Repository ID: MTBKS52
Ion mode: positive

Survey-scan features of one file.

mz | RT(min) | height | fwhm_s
111.976 | 3.30 | 1.0e1 | 7
115.963 | 3.30 | 9.6e0 | 5
112.956 | 3.31 | 1.2e1 | 10
186.951 | 3.32 | 2.8e1 | 10
513.042 | 3.33 | 1.4e1 | 4
139.024 | 3.33 | 1.0e1 | 4
113.959 | 3.34 | 4.6e1 | 4
283.169 | 3.34 | 1.4e1 | 3
573.261 | 3.36 | 1.5e1 | 2
581.133 | 3.37 | 2.0e1 | 4
159.964 | 3.37 | 8.5e0 | 12
190.047 | 3.38 | 2.3e1 | 3
599.145 | 3.39 | 3.6e1 | 4
157.994 | 3.42 | 1.4e1 | 6
147.041 | 3.42 | 5.4e1 | 4
438.010 | 3.42 | 1.7e1 | 3
112.952 | 3.42 | 1.3e1 | 5
787.219 | 3.46 | 2.5e1 | 4
130.964 | 3.49 | 5.4e1 | 27
186.952 | 3.50 | 2.8e1 | 4
145.929 | 3.50 | 1.4e1 | 7
611.150 | 3.51 | 6.6e1 | 3
100.507 | 3.53 | 9.1e0 | 12
111.015 | 3.53 | 2.2e1 | 7
145.932 | 3.57 | 1.3e1 | 4
115.958 | 3.59 | 1.2e1 | 3
1215.200 | 3.60 | 3.2e1 | 3
603.124 | 3.61 | 5.3e1 | 3
613.126 | 3.63 | 4.8e1 | 5
112.955 | 3.63 | 1.0e1 | 5
481.112 | 3.64 | 1.2e1 | 3
141.959 | 3.65 | 3.3e1 | 6
171.985 | 3.65 | 9.1e0 | 4
130.159 | 3.66 | 1.1e1 | 4
467.105 | 3.67 | 3.7e1 | 4
422.021 | 3.67 | 8.6e0 | 5
191.138 | 3.68 | 2.5e1 | 4
436.170 | 3.69 | 5.4e1 | 3
147.044 | 3.70 | 2.5e1 | 3
616.245 | 3.70 | 1.7e1 | 4
263.144 | 3.71 | 1.1e1 | 4
145.928 | 3.72 | 1.5e1 | 5
744.196 | 3.73 | 1.2e1 | 7
128.948 | 3.74 | 5.4e1 | 11
113.962 | 3.74 | 5.2e1 | 15
110.013 | 3.74 | 1.2e1 | 6
112.953 | 3.75 | 1.2e1 | 10
130.966 | 3.75 | 5.0e1 | 5
408.164 | 3.77 | 6.2e1 | 3
141.956 | 3.77 | 3.6e1 | 7
596.157 | 3.78 | 4.9e1 | 3
115.960 | 3.78 | 1.0e1 | 7
619.089 | 3.79 | 4.3e1 | 7
1183.248 | 3.80 | 5.3e1 | 3
265.147 | 3.80 | 4.1e1 | 3
609.092 | 3.80 | 3.6e1 | 3
604.126 | 3.80 | 3.2e1 | 6
338.536 | 3.80 | 3.1e1 | 3
724.045 | 3.80 | 2.2e1 | 5
637.065 | 3.80 | 1.1e1 | 2
1795.327 | 3.81 | 4.1e1 | 4
924.599 | 3.81 | 1.8e1 | 4
1199.190 | 3.81 | 1.3e1 | 4
1213.166 | 3.81 | 1.1e1 | 3
727.191 | 3.84 | 4.7e1 | 2
130.961 | 3.84 | 4.5e1 | 4
128.951 | 3.84 | 3.1e1 | 3
114.968 | 3.84 | 1.3e1 | 4
141.089 | 3.85 | 1.1e1 | 3
607.091 | 3.86 | 9.1e0 | 4
1214.178 | 3.86 | 5.0e1 | 2
586.259 | 3.86 | 1.2e1 | 3
407.154 | 3.87 | 2.5e1 | 4
341.138 | 3.88 | 2.8e1 | 3
588.129 | 3.89 | 2.2e1 | 3
1763.347 | 3.89 | 1.0e1 | 3
141.957 | 3.90 | 2.5e1 | 9
567.909 | 3.90 | 1.6e1 | 3
349.136 | 3.90 | 1.3e1 | 5
156.960 | 3.91 | 9.1e0 | 4
115.964 | 3.92 | 1.3e1 | 4
1274.195 | 3.93 | 5.1e1 | 3
436.163 | 3.95 | 8.1e0 | 3
757.205 | 3.97 | 3.0e1 | 3
147.043 | 3.97 | 9.4e0 | 6
640.259 | 3.97 | 3.2e1 | 3
112.015 | 3.97 | 1.1e1 | 10
641.279 | 3.98 | 1.1e1 | 3
175.143 | 3.99 | 2.9e1 | 3
130.965 | 4.00 | 4.4e1 | 6
111.016 | 4.00 | 2.7e1 | 25
112.955 | 4.00 | 1.2e1 | 6
111.979 | 4.01 | 1.5e1 | 4
145.926 | 4.01 | 1.0e1 | 10
115.966 | 4.03 | 1.0e1 | 5
652.783 | 4.03 | 4.3e1 | 4
128.947 | 4.03 | 3.9e1 | 13
653.794 | 4.03 | 1.6e1 | 4
127.075 | 4.04 | 1.9e1 | 2
272.103 | 4.05 | 2.6e1 | 4
